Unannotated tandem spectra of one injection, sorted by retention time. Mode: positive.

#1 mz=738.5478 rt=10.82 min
Mass|rel_int
738.5447|100
184.0736|19
306.2806|9
413.2562|9
307.2881|6
123.1194|5
146.9938|5
373.2196|5
362.2417|5
671.5347|5
120.9674|5
203.1361|5
337.2687|5
198.0853|5
285.0972|5
554.5588|5
183.1019|5
269.0805|5
414.2589|5
546.2949|5
603.4807|5
184.8977|4
343.1005|4
380.0478|4
629.7742|4
164.9312|4
221.1166|4
351.1817|4
630.2482|4
500.2522|4
317.9487|4
525.4187|4
117.0664|4
245.1403|4
507.0956|4
565.3635|4

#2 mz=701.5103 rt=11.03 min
Mass|rel_int
184.0765|100
701.5084|53
589.3839|8
264.2734|8
86.1013|7
125.0030|7
329.1813|6
645.3593|6
121.0293|6
303.0025|5
388.0044|5
612.4094|5
252.2733|5
359.0426|5
644.3868|5
158.9625|5
214.1592|5
185.0724|5
513.2722|5
251.0910|5
252.7598|5
376.1673|5
409.2395|5
329.1164|5
267.0874|4
482.3539|4
645.6150|4
143.8468|4
222.1329|4
532.2008|4
211.1244|4
244.1250|4
249.0767|4
447.3365|4
490.0902|4
609.3437|4

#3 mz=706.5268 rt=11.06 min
Mass|rel_int
184.0767|100
706.5263|57
185.0788|30
702.5097|23
663.4492|19
703.5269|18
594.4038|17
607.3856|16
703.5589|13
495.2697|12
671.3742|12
279.1375|12
482.2772|12
223.0613|11
552.3301|11
704.5100|11
608.4141|11
460.3797|11
624.4418|11
520.7938|10
555.5084|10
145.9982|10
460.3158|10
131.0722|10
255.0151|10
675.3926|10
251.1098|10
311.1228|10
314.3174|10
672.9203|10
389.3763|10
514.5704|10
703.2240|10
704.7800|10
234.1568|9
125.0092|9

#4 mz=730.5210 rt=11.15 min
Mass|rel_int
730.5211|100
685.4263|29
686.4391|24
298.1076|18
618.3972|16
135.1443|14
231.2265|14
280.1850|13
649.3956|13
133.1323|13
515.3932|13
74.9388|13
270.3246|13
279.0814|13
687.4313|13
161.0210|13
728.5031|13
246.1531|12
632.5266|12
668.5101|12
686.6354|12
336.1444|12
351.2012|12
374.1731|12
506.2909|12
156.0233|11
567.4553|11
227.2029|11
621.3475|11
726.4772|11
458.3111|11
568.4549|11
667.4959|11
181.2027|11
300.1429|11
261.0705|10

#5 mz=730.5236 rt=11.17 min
Mass|rel_int
730.5178|100
369.2320|29
728.5079|21
686.4404|19
184.0733|18
148.9840|14
290.1483|14
353.1653|13
313.1301|13
140.0504|12
253.1168|12
559.2897|12
618.3941|12
251.0147|12
195.1027|12
678.2715|12
298.1016|11
467.2540|11
193.0934|11
353.1444|11
115.0923|11
535.1572|10
284.1559|10
259.1674|10
462.2188|10
196.1041|10
295.1266|10
545.4518|10
418.3652|10
727.5034|10
292.0714|9
321.3297|9
206.9796|9
277.1363|9
281.1512|9
288.1068|9

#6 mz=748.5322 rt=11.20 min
Mass|rel_int
748.5312|100
688.5139|32
666.5330|27
689.5178|14
358.2173|12
745.5363|11
746.5690|11
184.0738|10
605.5383|10
228.0837|10
744.5416|10
484.8837|10
506.3410|10
709.3707|10
746.5060|10
155.0716|9
746.8440|9
392.2477|9
120.9700|8
301.1706|8
603.5215|8
606.5521|8
342.2185|8
667.5490|8
205.1077|8
133.0935|8
442.2762|8
315.1628|7
554.4022|7
233.1989|7
109.1033|7
647.5290|7
417.2231|7
470.3482|7
427.2713|7
424.3340|7

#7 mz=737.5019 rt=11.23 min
Mass|rel_int
735.5013|100
221.0842|30
239.0952|28
184.0761|28
733.4769|23
734.5022|21
306.2751|18
623.3636|15
557.3580|14
562.3860|13
641.7392|13
673.4639|13
478.3221|12
480.4286|12
223.0989|12
737.5064|12
504.2491|11
197.0826|11
681.6341|11
222.0846|11
237.0808|11
257.1005|11
563.3623|11
655.4279|11
614.4699|11
197.9990|10
289.1565|10
369.2219|10
734.2295|10
380.2151|10
370.2348|10
511.2591|10
170.9670|9
194.0914|9
429.2411|9
240.0970|9

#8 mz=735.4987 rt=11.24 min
Mass|rel_int
735.4973|100
239.0939|34
733.4888|19
240.0953|10
675.4941|10
193.0924|9
279.0876|9
391.2081|8
732.5215|8
193.1204|7
673.3138|7
623.3724|7
449.3631|6
255.0841|6
731.6296|6
417.1085|6
148.1089|6
399.2540|6
235.0995|6
257.1000|6
299.1106|6
237.0878|5
622.4233|5
731.5108|5
733.2058|5
478.3130|5
453.3412|5
186.0836|5
353.1479|5
432.2277|5
669.4147|5
733.8171|5
217.0390|5
235.2793|5
258.1105|5
329.1544|5

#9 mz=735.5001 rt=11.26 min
Mass|rel_int
735.5003|100
239.0908|72
733.4905|37
193.0866|29
731.5344|22
675.4769|21
731.5271|20
184.0745|19
237.0756|18
240.0964|15
620.4118|14
255.0848|14
731.6085|14
732.5195|13
242.1156|13
175.0755|13
295.1327|13
733.2870|13
185.0773|12
239.9645|12
467.3044|12
247.1334|12
306.2695|12
623.3707|12
221.0903|12
317.1250|11
257.1025|11
219.0644|11
269.1037|11
238.0929|11
593.1880|11
563.3450|10
324.8949|10
352.2261|10
372.1725|10
417.2589|10

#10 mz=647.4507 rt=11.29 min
Mass|rel_int
647.4489|100
229.0733|32
211.0629|17
535.3226|16
587.4266|12
475.2966|10
193.0561|9
286.1445|8
536.3267|8
363.1779|7
276.1618|6
378.2246|6
190.1247|6
208.1170|5
423.2012|5
234.0777|5
588.4515|5
322.1703|5
406.2230|5
431.3031|5
518.3354|5
175.0416|5
443.2218|5
537.3378|5
147.0497|4
240.1372|4
283.2794|4
367.1676|4
304.1588|4
589.6909|4
214.1157|4
217.1178|4
351.1653|4
387.2610|4
375.7570|4
149.0598|4

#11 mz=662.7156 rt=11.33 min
Mass|rel_int
662.7169|100
495.4275|19
420.4444|17
185.9885|15
550.5530|14
308.2906|14
607.5739|12
591.6969|12
643.6064|11
594.6943|11
382.3025|10
225.1199|10
422.3847|10
552.5154|10
608.5951|10
139.1219|9
269.1935|9
646.6818|9
164.9814|9
165.9890|9
401.4283|9
354.3018|9
130.1473|9
355.3055|9
448.4348|8
465.7381|8
115.1347|8
224.1276|8
283.0479|8
337.2740|8
194.1616|8
235.2451|8
547.5707|8
249.2645|8
438.3935|8
341.2698|8

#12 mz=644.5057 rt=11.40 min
Mass|rel_int
213.0754|100
193.0477|36
139.0817|25
532.3636|22
423.1953|20
285.1312|18
232.1327|18
253.0699|17
134.8534|17
167.0754|16
371.2375|16
332.2345|16
642.6911|16
183.0733|16
195.0635|16
229.0711|15
235.9507|15
163.0783|15
535.3300|15
124.0919|15
245.1095|15
343.2005|15
353.2527|15
291.2661|15
335.1830|15
74.9767|14
211.0660|13
253.1033|13
209.0827|13
210.9935|13
233.1378|13
477.4181|13
293.1758|13
307.2582|13
401.2666|13
575.4720|13

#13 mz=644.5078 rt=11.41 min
Mass|rel_int
213.0773|100
535.3157|19
193.0499|19
167.0744|18
233.1355|15
642.5710|15
642.4749|14
185.0827|13
211.0616|13
290.1721|12
384.2033|11
349.2414|11
365.2117|11
220.1373|11
641.6017|11
635.8124|10
212.0738|10
587.4616|10
272.2014|10
366.2228|10
122.0723|10
248.1257|10
333.2434|10
195.1027|9
642.9348|9
213.0201|9
214.0746|9
234.1533|9
205.1079|9
270.2797|9
119.9818|9
328.1429|9
241.0363|8
359.1362|8
245.1133|8
492.4467|8

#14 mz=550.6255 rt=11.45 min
Mass|rel_int
550.6301|100
254.2892|35
217.0195|18
465.5221|18
547.4013|17
129.1088|16
282.3161|16
448.1189|15
121.0665|15
427.1780|15
505.4974|14
263.2577|14
522.0599|14
221.9907|13
483.0920|13
175.0384|13
226.2551|12
279.1525|12
95.0889|12
293.1736|12
398.4303|12
266.2884|12
444.4151|12
487.4491|12
536.6492|12
547.3347|12
335.1554|12
339.3718|12
109.1057|11
255.2949|11
142.1639|11
288.9616|11
292.1637|11
319.2243|11
287.1600|11
295.2091|11

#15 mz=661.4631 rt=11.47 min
Mass|rel_int
661.4648|100
288.9213|21
658.4871|21
177.1514|20
607.4001|20
125.0599|19
195.1420|19
227.2071|19
133.0894|17
135.1243|17
170.0982|16
249.1870|16
97.0665|16
507.2333|16
523.2556|16
99.0882|15
193.0911|15
407.2317|15
477.3201|15
550.3495|15
302.2731|15
318.2628|15
228.9994|14
261.0692|14
478.3253|14
404.2727|14
298.1299|14
427.3427|14
403.2422|14
115.0798|13
549.3086|13
168.1156|13
323.2648|13
124.0859|13
329.2465|13
516.3713|13

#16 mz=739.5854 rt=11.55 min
Mass|rel_int
308.1507|100
280.1516|19
306.1321|19
438.2833|18
306.2786|17
684.5025|16
309.1515|15
269.1005|15
147.1651|13
475.2981|13
260.1315|13
270.7310|13
239.0424|13
276.9975|13
331.1603|12
71.0589|12
111.0974|12
132.0867|12
428.0324|12
291.1370|11
674.9989|11
550.4310|11
307.0422|11
324.1475|11
360.0448|11
518.2737|11
551.3922|11
216.1300|11
145.1082|11
219.9781|10
343.1684|10
551.6116|10
178.9042|10
537.3994|10
262.1397|10
683.4993|10

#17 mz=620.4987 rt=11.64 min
Mass|rel_int
620.5070|100
604.4665|45
604.5505|20
210.9040|16
121.0682|16
184.9763|15
238.9617|15
188.1095|15
121.1032|15
271.9252|15
282.3142|15
591.4536|14
176.1149|14
293.1349|14
605.4678|14
279.1313|14
283.2746|14
373.1472|14
125.0881|13
177.1611|13
385.9732|13
137.0901|13
213.1095|13
247.2053|13
457.3970|13
264.2619|13
600.5698|13
136.0749|13
401.2108|13
617.6174|13
618.4569|13
126.9760|12
282.1115|12
605.6077|12
283.3181|12
531.4008|12

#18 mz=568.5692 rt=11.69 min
Mass|rel_int
264.2705|100
300.2900|57
282.2811|40
283.3188|28
301.2986|24
265.2742|24
566.6339|22
252.2650|21
282.3182|21
270.2758|17
312.3300|17
568.5719|14
90.9865|14
548.5459|13
124.0880|13
202.9990|13
235.2384|13
228.2664|13
135.1176|12
317.1968|12
236.9825|12
244.0791|12
115.8661|12
393.2070|12
251.1576|11
253.2752|11
85.1048|11
184.8884|11
566.3329|11
173.1374|11
283.2789|11
296.3175|10
418.1922|10
440.1146|10
266.2761|10
277.1077|10

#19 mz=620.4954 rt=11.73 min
Mass|rel_int
620.4974|100
604.4628|22
605.4700|17
188.1017|14
202.1214|14
217.1459|11
560.4402|6
203.1237|6
576.4344|5
618.4667|5
560.6661|5
603.1294|5
587.1559|5
592.4453|5
605.5259|4
550.4335|4
552.7865|4
591.4715|4
382.6612|4
429.1753|4
604.5802|4
296.9597|4
309.1713|4
455.1803|4
137.0562|4
216.1406|4
364.2392|4
120.9883|4
384.9043|4
458.5453|4
462.1621|4
126.0782|4
398.2106|4
546.6299|4
121.0999|4
204.1304|4

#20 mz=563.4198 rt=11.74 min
Mass|rel_int
264.2657|100
282.2752|24
563.4203|17
282.3112|12
252.2671|11
452.2939|8
451.3017|6
377.2097|6
380.1844|6
561.8953|6
505.3073|6
292.2879|6
253.2742|6
283.3189|6
207.1345|5
264.2322|5
295.0514|5
389.2531|5
547.4714|5
396.9423|5
548.5269|5
148.9846|5
265.2747|5
267.1775|5
283.2784|5
293.1696|5
109.1033|5
197.0751|5
83.0784|4
90.9774|4
296.3264|4
151.1494|4
220.8755|4
257.2925|4
170.0517|4
277.1694|4

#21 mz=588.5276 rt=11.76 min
Mass|rel_int
588.5269|100
277.1740|20
585.4545|16
229.0482|16
532.4390|13
80.9511|13
504.3402|12
121.0982|12
289.1042|12
403.9089|12
283.1963|11
403.2021|11
125.0875|11
309.0678|11
188.8808|11
226.9592|11
317.1347|11
200.8640|10
346.2621|10
385.2648|10
338.1649|10
448.2746|10
542.5222|10
329.1458|10
404.2926|10
500.3394|10
476.4433|10
279.1283|10
240.2313|9
421.3232|9
280.0074|9
586.4720|9
373.9714|9
221.1572|9
264.2754|9
177.1099|8

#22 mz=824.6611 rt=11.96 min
Mass|rel_int
824.6605|100
763.5092|21
190.0566|17
107.0579|16
95.0174|16
733.3073|15
556.8965|14
323.1613|14
649.7035|14
526.5441|13
648.6551|13
284.9516|12
190.9949|12
219.0569|12
390.2008|12
649.4603|12
639.5292|12
295.1685|11
821.5082|11
146.9847|11
242.9841|11
435.2816|11
287.2783|10
379.8646|10
185.0801|10
223.0140|10
285.1160|10
407.2159|10
547.4331|10
765.5098|10
767.6177|10
325.2122|10
508.0981|10
607.4177|10
654.4547|10
785.5432|10

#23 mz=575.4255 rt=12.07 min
Mass|rel_int
575.4268|100
463.3033|23
573.4753|21
189.1550|14
573.4907|14
197.0770|14
365.1803|13
292.0910|12
147.0803|12
175.1141|12
169.0867|12
230.1427|12
177.1637|11
191.1835|11
371.1609|11
207.1721|11
228.0847|11
267.1215|11
293.1009|11
352.1790|11
492.5531|11
511.4837|11
135.0058|11
281.1808|11
301.1391|11
507.3651|10
429.2411|10
351.1741|10
492.4630|10
200.9523|9
221.0401|9
294.2421|9
349.0622|9
573.4097|9
333.2498|9
409.2016|9

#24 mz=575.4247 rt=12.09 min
Mass|rel_int
575.4250|100
573.4789|29
463.3007|19
133.1032|16
125.1346|16
147.1837|16
247.2080|15
291.2299|15
165.0946|14
173.1411|14
405.2216|14
222.1137|14
351.1748|14
527.4722|13
163.1490|13
320.3136|13
130.1626|12
393.1799|12
434.3125|12
536.3511|12
261.1092|12
529.4594|12
558.5823|12
294.3643|11
511.1726|11
315.1843|11
167.0773|11
493.2475|11
205.0984|11
369.3471|11
295.3063|10
427.2164|10
572.5466|10
506.2856|10
527.3660|10
530.2733|10

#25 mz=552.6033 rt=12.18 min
Mass|rel_int
550.6244|100
282.3116|40
268.3036|25
254.2794|25
211.0909|20
264.2651|18
373.1612|17
493.4188|17
464.5123|16
244.2132|15
263.1705|14
313.7863|14
455.3737|14
497.2014|14
516.3170|14
220.1034|14
520.5711|14
351.1176|14
216.9241|13
277.1346|13
284.9791|13
399.0741|13
450.5043|13
197.1153|13
249.0047|12
517.4960|12
132.9897|12
505.4799|12
136.0512|12
359.9367|12
404.0493|11
466.5295|11
226.0709|11
355.1032|11
239.2344|11
253.2506|11

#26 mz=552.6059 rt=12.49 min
Mass|rel_int
550.6245|100
282.3154|57
254.2826|39
552.6060|25
109.1051|21
268.3228|17
283.3170|17
313.1899|16
223.1254|15
130.1016|15
499.4795|15
505.4056|14
272.9225|14
521.5897|14
226.2552|14
208.9053|14
185.1602|13
351.2119|13
148.9811|13
177.0922|13
163.0037|13
296.3358|13
214.2659|12
550.3325|12
288.1600|12
299.3548|12
331.0723|12
501.4228|12
504.4497|12
295.1565|11
324.9772|11
154.0728|11
268.3114|11
379.1110|11
485.2899|11
149.0685|11

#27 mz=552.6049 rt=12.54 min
Mass|rel_int
550.6199|100
282.3140|32
254.2822|26
227.0971|16
304.0562|15
270.2811|15
520.5668|15
550.4550|15
180.1173|15
226.2534|15
447.7574|14
281.2963|14
229.0063|14
519.7054|14
254.3101|13
326.3571|13
116.0853|13
183.2010|13
123.0463|12
427.2811|12
395.2036|12
489.4086|12
232.8850|12
130.0966|11
219.2106|11
236.0414|11
283.1664|11
330.1566|11
332.1497|11
385.1676|11
298.2747|11
319.1257|11
349.3430|11
550.7768|11
283.3103|11
302.8443|11

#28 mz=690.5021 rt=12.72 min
Mass|rel_int
690.4988|100
577.3785|56
448.2958|35
139.1498|32
207.1003|32
313.7115|32
431.3048|32
376.3083|31
466.3618|30
227.0992|29
578.3698|29
687.5204|29
190.1085|29
538.6176|29
319.0789|27
687.4335|26
531.1240|25
140.9720|25
363.2586|24
669.2744|24
419.2164|24
187.0349|23
450.3015|23
221.0530|23
379.1904|23
47.9934|22
223.0643|21
311.1536|21
359.2048|21
277.2064|21
309.1267|21
441.2278|21
447.3661|21
226.9527|20
291.1962|20
300.1651|20

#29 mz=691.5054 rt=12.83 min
Mass|rel_int
691.5068|100
689.4836|35
579.3829|17
577.3688|15
578.3748|13
373.1110|11
467.2894|11
552.2705|10
455.1528|10
641.3233|10
186.9951|10
109.1068|10
279.1201|10
580.3926|10
689.5944|10
352.9972|10
578.0186|9
365.1862|9
376.1351|8
421.2826|8
689.3804|8
179.1156|8
311.1262|8
218.9164|8
287.1541|8
461.3997|8
327.3776|8
380.1707|8
64.8982|8
231.0533|8
476.0444|8
327.3129|7
418.0858|7
333.1249|7
465.2411|7
148.9829|7

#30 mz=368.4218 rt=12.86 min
Mass|rel_int
368.4212|100
133.0883|23
287.1949|16
137.0989|16
231.1140|16
179.0706|15
282.1440|14
123.1256|14
174.1336|14
251.1833|14
215.1915|14
237.2188|14
274.1940|14
164.1532|13
271.1676|13
149.0899|13
282.0973|12
123.0797|12
272.1997|12
135.0700|12
81.0836|11
81.0711|11
166.1124|11
213.1262|11
147.1183|11
320.2384|11
132.9851|11
179.1796|10
307.2189|10
321.1639|10
324.3208|9
325.3239|9
73.0714|9
243.0405|9
312.0529|9
325.2128|9

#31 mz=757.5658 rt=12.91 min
Mass|rel_int
757.5641|100
184.0765|46
755.4557|25
645.4317|20
498.3158|20
320.8690|17
111.8461|17
755.6094|16
753.5072|15
441.2586|15
466.3203|15
497.2780|15
193.0015|14
233.1042|14
691.6054|14
137.0667|14
209.1063|14
243.0193|14
257.0237|14
333.1369|14
203.1305|13
433.0171|13
471.2655|13
341.3062|13
515.3678|13
664.4580|13
755.6477|13
534.4381|12
357.1411|12
615.5881|12
690.6234|12
408.2406|12
420.8801|12
551.3337|11
685.0419|11
306.2795|11

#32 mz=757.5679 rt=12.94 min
Mass|rel_int
757.5659|100
184.0739|35
645.4762|15
457.3247|14
645.4395|14
112.1176|14
691.6456|13
347.0190|13
165.1333|13
317.0957|13
343.0718|13
558.1046|13
244.1428|12
312.9818|12
391.3029|12
562.5087|12
158.9695|12
355.0598|12
481.0258|12
87.0479|11
206.8877|11
456.4155|11
738.5937|11
249.2599|11
312.9326|11
516.3824|11
221.0047|11
500.3817|11
697.9542|11
343.1859|11
146.9839|10
423.2167|10
251.1559|10
306.9101|10
628.4343|10
646.4462|10

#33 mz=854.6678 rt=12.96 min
Mass|rel_int
854.6689|100
206.1455|14
573.0013|12
633.1636|12
786.5776|12
329.1772|12
632.5085|12
848.6417|11
336.9404|11
271.1824|11
321.1410|11
849.6723|11
666.5964|10
795.5511|10
331.1891|10
364.9078|10
249.0220|10
333.2144|10
226.9460|10
850.5880|9
367.1859|9
491.0801|9
512.3172|9
587.4520|9
809.0021|9
307.1511|9
580.4196|9
696.6592|9
789.5184|9
479.0800|8
546.3391|8
319.0675|8
490.3976|8
209.0784|8
576.2941|8
690.6072|8

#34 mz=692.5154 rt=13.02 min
Mass|rel_int
692.5161|100
689.5003|72
690.5016|49
621.4202|26
560.5043|26
579.3907|23
391.1905|22
259.1359|21
580.3967|21
251.0908|20
133.0916|20
139.0785|20
251.1223|20
465.2478|20
339.1924|18
522.4416|18
577.3551|18
216.9171|17
123.0496|17
343.2204|17
329.2102|16
421.2578|16
284.9546|16
467.2574|16
562.4544|16
233.2269|15
350.3164|15
380.3098|15
285.1425|15
307.1516|15
406.2052|15
415.9584|15
490.9797|15
359.1742|14
505.3142|14
171.0223|14

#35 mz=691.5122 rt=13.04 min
Mass|rel_int
691.5092|100
689.4974|53
577.3635|29
579.3847|21
391.0849|13
371.1707|11
415.2093|11
688.4539|11
601.5774|11
467.1697|11
283.3232|10
184.0729|10
193.0858|10
521.2889|10
518.2028|10
538.1062|10
271.1472|9
601.3190|9
164.9350|9
385.2963|9
432.1272|9
465.2505|9
689.6172|9
581.3978|9
358.0683|9
365.2926|9
687.5474|9
151.0490|9
420.1901|9
440.4019|8
560.5287|8
311.2942|8
405.2568|8
349.2054|8
159.0781|8
459.3870|8

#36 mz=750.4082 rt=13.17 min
Mass|rel_int
709.3802|100
711.3811|93
184.0763|58
710.3842|52
605.5457|51
606.5551|24
712.3868|19
607.5479|17
746.8531|17
466.3177|15
611.5549|14
361.2716|14
714.3860|13
714.0543|13
175.1538|12
80.0654|12
168.1151|12
269.2267|12
613.5601|12
123.0802|11
293.2548|11
307.0186|11
153.1667|11
710.2667|11
136.1240|11
203.1738|11
308.2878|10
361.3017|10
338.9002|10
693.2843|10
149.0058|10
274.9335|10
294.3212|10
109.1117|10
401.1880|10
392.2952|10

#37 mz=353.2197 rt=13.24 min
Mass|rel_int
148.0887|100
230.1418|99
184.0765|39
149.0919|22
124.0919|22
296.1516|21
231.1209|19
253.1169|17
125.0752|15
239.0210|13
91.0620|13
172.0880|13
207.8244|13
232.1496|12
264.2712|12
214.1213|11
166.1110|11
87.9313|11
187.0891|11
194.8765|11
254.1425|10
293.1329|10
214.0954|10
105.0741|10
230.0802|10
206.1342|10
256.1015|10
271.1663|10
107.0680|9
212.0061|9
229.1314|9
265.1444|9
121.0796|9
125.0063|9
213.1177|9
156.1232|8

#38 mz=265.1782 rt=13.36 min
Mass|rel_int
165.1159|100
124.0900|90
148.0882|71
107.0659|27
136.9364|23
83.0666|18
120.0836|18
161.1091|17
118.9279|16
204.1205|14
125.0818|13
149.0754|13
149.0942|13
154.9424|13
208.1301|13
166.1153|12
165.0845|12
172.0966|11
84.9630|11
223.0837|11
173.0288|10
205.1441|10
207.1303|10
192.9076|10
119.1402|10
150.0650|9
249.1120|9
135.0611|9
250.1327|8
125.1013|8
84.0694|8
206.1475|7
196.0678|5

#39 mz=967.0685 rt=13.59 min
Mass|rel_int
922.0070|100
861.2419|14
410.0113|13
209.9760|13
439.2915|13
522.8132|13
582.4038|12
962.1221|12
821.8189|11
924.0337|11
224.8903|11
830.6124|11
761.4209|11
923.0178|10
742.5387|10
835.6099|10
619.7699|10
822.3660|10
910.6179|10
609.1843|10
97.1192|9
254.9732|9
469.1810|9
168.9449|9
374.1664|9
580.2710|9
885.8289|8
87.0611|8
522.6769|8
921.8999|8
939.3157|8
921.7731|8
922.1776|8
922.1003|7
819.4898|7
790.1998|7

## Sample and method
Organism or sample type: Mus musculus
MS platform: maXis
Run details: extract: ethanol-water (9:1); method: extraction ethanol-water (9:1); C18 positive ESI; sex: female; health: healthy; genotype: germ free
Dataset: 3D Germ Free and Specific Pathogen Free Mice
